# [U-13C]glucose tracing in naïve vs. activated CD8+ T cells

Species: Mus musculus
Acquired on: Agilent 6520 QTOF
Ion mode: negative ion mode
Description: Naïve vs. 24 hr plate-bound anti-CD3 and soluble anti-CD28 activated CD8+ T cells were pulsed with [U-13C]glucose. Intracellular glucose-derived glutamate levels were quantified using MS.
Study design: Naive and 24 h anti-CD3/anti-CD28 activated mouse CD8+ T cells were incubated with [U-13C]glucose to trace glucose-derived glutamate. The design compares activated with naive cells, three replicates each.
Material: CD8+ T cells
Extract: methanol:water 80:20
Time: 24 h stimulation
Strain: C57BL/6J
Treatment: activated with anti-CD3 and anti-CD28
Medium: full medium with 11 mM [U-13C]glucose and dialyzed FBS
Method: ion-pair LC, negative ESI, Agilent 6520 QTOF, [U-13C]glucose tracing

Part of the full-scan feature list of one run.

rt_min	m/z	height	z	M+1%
6.05	154.974	5.3e3	-	-
6.05	218.875	5.3e3	-	-
6.05	288.858	9.9e3	-	-
6.06	102.956	3.8e4	-	-
6.06	104.954	1.3e4	-	-
6.06	296.890	1.1e4	-	-
6.06	228.903	8.6e3	-	-
6.06	298.887	7.9e3	-	-
6.06	366.874	5.0e3	-	-
6.06	500.853	7.3e3	-	-
6.06	432.865	6.8e3	-	-
6.06	170.944	6.3e3	-	-
6.06	364.877	6.1e3	-	-
6.06	434.863	5.0e3	-	-
6.07	238.931	2.1e4	1	4
6.07	374.907	1.4e4	-	-
6.07	568.840	6.7e3	-	-
6.07	636.829	6.3e3	1	16
6.07	772.803	5.6e3	1	28
6.07	306.919	2.1e4	1	5
6.07	704.816	6.1e3	1	24
6.08	578.870	1.5e4	-	-
6.08	442.894	1.5e4	1	7
6.08	510.882	1.5e4	1	11
6.08	646.857	1.2e4	-	-
6.09	714.845	1.2e4	1	18
6.09	782.832	1.1e4	1	26
6.09	580.867	5.2e3	-	-
6.09	918.807	6.3e3	1	37
6.10	850.820	8.3e3	-	-
6.20	724.873	4.1e4	1	13
6.20	249.964	5.3e3	-	-
6.20	316.948	8.8e4	1	6
6.20	894.843	1.1e4	-	-
6.20	1030.819	6.8e3	1	24
6.21	588.898	6.8e4	-	-
6.21	656.886	4.6e4	1	13
6.21	962.831	8.5e3	1	18
6.21	452.923	7.3e4	1	8
6.21	520.911	6.9e4	1	9
6.21	792.861	4.0e4	-	-
6.21	860.849	3.1e4	1	17
6.21	928.836	2.4e4	-	-
6.21	996.824	1.7e4	-	-
6.21	758.868	8.6e3	1	14
6.22	384.936	6.6e4	-	-
6.22	1064.811	1.4e4	-	-
6.22	589.902	7.2e3	-	-
6.22	793.865	6.0e3	-	-
6.24	826.856	1.1e4	-	-
6.24	1200.786	8.4e3	1	28
6.24	1132.799	1.1e4	-	-
6.24	1098.806	5.6e3	1	25
6.24	1336.763	5.5e3	1	30
6.25	1268.775	6.6e3	1	28
6.34	250.030	9.2e3	-	-
6.34	386.005	1.4e4	1	13
6.34	657.953	1.4e4	-	-
6.34	453.992	1.3e4	1	15
6.34	521.977	1.2e4	-	-
6.34	318.018	1.1e4	1	13
6.35	966.003	1.4e4	1	23
6.35	589.965	1.4e4	-	-
6.35	182.043	1.3e4	1	10
6.35	793.927	1.1e4	-	-
6.35	725.940	1.2e4	-	-
6.35	861.914	1.1e4	-	-
6.35	929.902	9.1e3	-	-
6.35	997.888	7.7e3	-	-
6.35	1065.876	5.6e3	-	-
6.37	860.850	2.0e4	-	-
6.37	928.837	1.3e4	-	-
6.37	996.825	9.7e3	-	-
6.37	1064.812	6.9e3	-	-
6.37	826.857	5.5e3	-	-
6.37	453.927	5.9e3	1	38
6.37	113.989	5.7e3	-	-
6.38	248.961	1.0e5	-	-
6.38	589.907	5.3e3	-	-
6.38	180.973	3.8e4	1	5
6.38	939.858	1.3e4	-	-
6.38	1075.834	8.4e3	-	-
6.38	1143.823	6.9e3	-	-
6.38	1211.809	5.7e3	1	35
6.39	112.986	2.4e5	-	-
6.39	735.895	2.3e4	-	-
6.39	803.882	1.9e4	-	-
6.39	871.870	1.6e4	1	22
6.39	1007.847	1.1e4	1	25
6.40	531.932	3.3e4	1	12
6.40	463.945	3.2e4	1	10
6.40	599.920	3.2e4	1	12
6.40	667.907	3.0e4	1	14
6.40	950.879	9.3e3	-	-
6.40	1154.840	5.0e3	1	35
6.40	327.970	4.2e4	1	8
6.40	395.957	3.8e4	1	9
6.40	746.915	1.3e4	1	18
6.40	814.903	1.2e4	1	18
6.40	882.891	1.0e4	1	22
6.40	1018.867	7.8e3	1	26
6.40	1086.855	6.1e3	-	-
6.41	191.995	8.8e4	1	5
6.41	259.982	3.1e4	1	7
6.41	610.941	1.3e4	1	15
6.41	678.929	1.3e4	1	16
6.41	124.007	1.1e5	1	3
6.41	271.004	2.0e4	1	7
6.41	474.966	1.4e4	1	13
6.41	542.954	1.3e4	1	11
6.41	406.979	1.3e4	1	11
6.41	338.991	8.4e3	1	10
6.41	825.924	5.5e3	-	-
6.42	187.091	5.3e4	-	-
6.42	181.071	1.1e4	-	-
6.42	233.097	6.6e3	-	-
6.42	301.084	1.0e4	-	-
6.44	656.885	1.2e4	1	22
6.44	724.872	9.8e3	-	-
6.44	792.859	8.1e3	1	29
6.45	684.833	6.1e3	-	-
6.45	752.819	5.8e3	-	-
6.45	820.808	5.4e3	-	-
6.46	458.887	9.1e3	-	-
6.46	548.859	7.8e3	-	-
6.46	616.845	7.2e3	-	-
6.46	526.876	6.7e3	-	-
6.46	390.901	1.2e4	1	6
6.46	322.914	1.5e4	-	-
6.48	185.076	1.1e5	-	-
6.48	231.081	3.5e4	1	2
6.48	92.034	2.9e4	-	-
6.48	118.041	1.5e4	-	-
6.48	105.037	5.6e3	-	-
6.48	74.024	5.1e3	-	-
6.48	299.069	4.8e4	1	3
6.48	123.048	1.3e4	-	-
6.48	167.065	1.3e4	-	-
6.48	277.134	1.1e4	-	-
6.48	149.055	6.8e3	-	-
6.48	184.072	6.5e3	-	-
6.48	61.021	6.2e3	-	-
6.49	274.124	1.4e4	-	-
6.49	156.027	5.7e3	-	-
6.50	396.867	8.6e3	-	-
6.50	464.854	8.1e3	-	-
6.50	254.926	2.2e4	-	-
6.50	532.842	6.3e3	-	-
6.50	606.796	6.3e3	-	-
6.51	232.944	1.7e4	-	-
6.51	470.820	8.3e3	-	-
6.51	328.879	9.1e3	-	-
6.51	374.886	6.9e3	-	-
6.52	164.957	5.7e4	-	-
6.52	538.808	8.6e3	-	-
6.52	680.750	6.1e3	-	-
6.52	306.898	1.1e4	-	-
6.52	352.903	1.1e4	-	-
6.52	522.792	9.4e3	-	-
6.52	448.839	9.2e3	-	-
6.52	544.775	5.9e3	-	-
6.52	710.738	5.3e3	-	-
6.53	642.751	9.7e3	-	-
6.53	658.767	7.1e3	-	-
6.53	784.693	5.7e3	-	-
6.53	284.916	2.3e4	-	-
6.53	426.856	1.0e4	-	-
6.54	620.769	1.6e4	-	-
6.54	500.810	1.2e4	-	-
6.54	1033.988	7.9e3	1	25
6.54	478.828	1.8e4	-	-
6.54	762.709	1.2e4	-	-
6.54	358.869	1.1e4	-	-
6.54	404.874	7.9e3	-	-
6.54	266.905	6.1e3	-	-
6.54	549.799	5.2e3	-	-
6.54	740.727	1.4e4	-	-
6.54	860.686	6.8e3	-	-
6.54	882.669	5.4e3	-	-
6.55	221.053	7.0e4	-	-
6.55	598.787	2.1e4	-	-
6.55	223.050	2.0e4	-	-
6.55	718.745	1.7e4	-	-
6.55	838.704	9.2e3	1	10
6.55	636.785	8.5e3	1	9
6.55	587.796	6.9e3	-	-
6.55	527.818	6.7e3	-	-
6.55	756.744	6.5e3	-	-
6.55	647.776	6.3e3	-	-
6.55	707.756	5.5e3	-	-
6.56	516.826	7.2e3	-	-
6.56	1056.641	6.8e3	-	-
6.56	876.702	5.6e3	-	-
6.56	198.918	2.4e4	-	-
6.56	210.963	1.3e4	-	-
6.57	216.929	8.2e4	-	-
6.57	794.760	3.8e4	-	-
6.57	614.816	2.2e4	1	9
6.57	734.779	1.9e4	1	11
6.57	854.742	1.3e4	1	13
